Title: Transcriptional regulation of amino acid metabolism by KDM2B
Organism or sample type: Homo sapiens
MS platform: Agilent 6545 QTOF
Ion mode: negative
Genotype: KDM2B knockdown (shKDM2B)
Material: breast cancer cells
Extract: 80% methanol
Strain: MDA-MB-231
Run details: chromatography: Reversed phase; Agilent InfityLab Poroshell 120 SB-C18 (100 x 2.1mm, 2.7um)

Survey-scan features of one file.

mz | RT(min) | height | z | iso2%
577.0124 | 14.56 | 7.0e4 | - | -
621.0381 | 14.56 | 5.1e4 | - | -
229.1442 | 14.57 | 5.1e4 | - | -
238.0716 | 14.57 | 4.8e4 | - | -
300.9915 | 14.57 | 4.0e4 | - | -
455.0973 | 14.58 | 3.0e5 | 1 | -
417.0602 | 14.58 | 2.6e5 | 1 | -
454.1002 | 14.58 | 1.4e5 | - | -
411.0896 | 14.58 | 1.2e5 | 1 | -
410.0936 | 14.58 | 3.7e4 | - | -
371.0538 | 14.59 | 7.5e4 | - | -
629.0647 | 14.59 | 5.8e4 | - | -
286.9964 | 14.59 | 3.7e4 | - | -
301.2024 | 14.59 | 1.4e5 | 1 | -
529.0111 | 14.59 | 1.1e5 | - | -
535.0022 | 14.59 | 8.3e4 | - | -
525.0176 | 14.59 | 7.6e4 | - | -
571.0404 | 14.59 | 7.2e4 | - | -
180.9881 | 14.59 | 4.8e4 | - | -
659.0332 | 14.59 | 3.6e4 | - | -
533.0063 | 14.60 | 1.0e5 | - | -
255.1965 | 14.60 | 7.5e4 | - | -
431.0141 | 14.60 | 6.0e4 | - | -
129.0199 | 14.60 | 5.6e4 | - | -
623.0352 | 14.60 | 4.9e4 | - | -
257.0056 | 14.60 | 3.8e4 | - | -
652.0307 | 14.60 | 3.3e4 | - | -
647.0139 | 14.62 | 7.7e4 | - | -
657.0602 | 14.62 | 5.5e4 | - | -
479.0151 | 14.63 | 7.3e4 | - | -
315.1818 | 14.63 | 6.5e4 | - | -
180.8988 | 14.63 | 5.3e4 | - | -
160.9757 | 14.63 | 4.9e4 | - | -
363.0071 | 14.63 | 4.0e4 | - | -
464.3030 | 14.64 | 8.6e4 | 1 | -
497.0246 | 14.64 | 7.6e4 | - | -
282.9814 | 14.64 | 6.2e4 | - | -
637.0117 | 14.65 | 9.6e4 | - | -
545.0240 | 14.65 | 6.8e4 | - | -
495.0284 | 14.65 | 6.8e4 | - | -
613.0319 | 14.65 | 6.6e4 | - | -
411.0074 | 14.65 | 5.5e4 | - | -
300.9917 | 14.65 | 4.7e4 | - | -
729.0181 | 14.65 | 3.7e4 | - | -
681.0165 | 14.65 | 3.7e4 | - | -
455.0147 | 14.65 | 1.1e5 | - | -
311.2233 | 14.65 | 7.2e4 | 1 | -
451.0025 | 14.65 | 7.1e4 | - | -
603.0074 | 14.65 | 5.9e4 | - | -
164.9263 | 14.65 | 4.3e4 | - | -
633.0372 | 14.66 | 1.2e5 | - | -
416.9981 | 14.66 | 8.6e4 | - | -
481.0114 | 14.66 | 7.7e4 | - | -
333.0381 | 14.66 | 5.4e4 | - | -
161.0444 | 14.66 | 5.1e4 | - | -
348.0600 | 14.66 | 5.0e4 | - | -
497.0060 | 14.67 | 7.8e4 | - | -
661.0326 | 14.67 | 7.7e4 | - | -
693.0387 | 14.67 | 6.3e4 | 1 | -
439.1193 | 14.67 | 5.1e4 | 1 | -
371.0151 | 14.67 | 4.2e4 | - | -
707.0543 | 14.67 | 4.1e4 | - | -
681.0400 | 14.67 | 3.3e4 | - | -
475.0209 | 14.68 | 7.0e4 | - | -
406.9952 | 14.68 | 4.7e4 | - | -
543.0274 | 14.69 | 6.6e4 | - | -
418.9961 | 14.69 | 5.8e4 | - | -
384.9920 | 14.69 | 4.1e4 | - | -
647.0555 | 14.69 | 6.8e4 | - | -
313.2393 | 14.70 | 1.3e5 | 1 | -
679.0217 | 14.70 | 7.5e4 | - | -
423.2398 | 14.70 | 5.9e4 | - | -
458.9900 | 14.70 | 5.6e4 | - | -
653.0463 | 14.70 | 3.8e4 | - | -
691.0419 | 14.70 | 3.7e4 | - | -
164.8353 | 14.70 | 3.4e4 | - | -
397.1087 | 14.71 | 7.1e4 | 1 | -
353.1360 | 14.71 | 4.7e4 | - | -
287.2233 | 14.73 | 1.1e5 | - | -
341.1791 | 14.74 | 1.8e5 | 1 | -
241.1810 | 14.74 | 5.2e4 | - | -
389.0052 | 14.74 | 4.9e4 | - | -
430.9945 | 14.75 | 5.8e4 | - | -
418.9960 | 14.76 | 5.3e4 | - | -
689.0660 | 14.76 | 3.9e4 | - | -
343.0005 | 14.76 | 3.4e4 | - | -
465.0180 | 14.77 | 6.4e4 | - | -
557.0058 | 14.77 | 5.3e4 | - | -
539.0153 | 14.78 | 6.7e4 | - | -
545.0427 | 14.78 | 6.5e4 | - | -
457.0103 | 14.78 | 6.2e4 | - | -
667.0219 | 14.78 | 3.9e4 | - | -
395.0134 | 14.78 | 3.7e4 | - | -
501.0373 | 14.79 | 7.9e4 | - | -
669.0163 | 14.79 | 7.7e4 | 1 | -
697.0497 | 14.79 | 7.1e4 | - | -
595.0421 | 14.79 | 6.9e4 | - | -
488.9987 | 14.79 | 6.7e4 | - | -
571.0217 | 14.79 | 5.9e4 | - | -
607.0206 | 14.79 | 5.1e4 | - | -
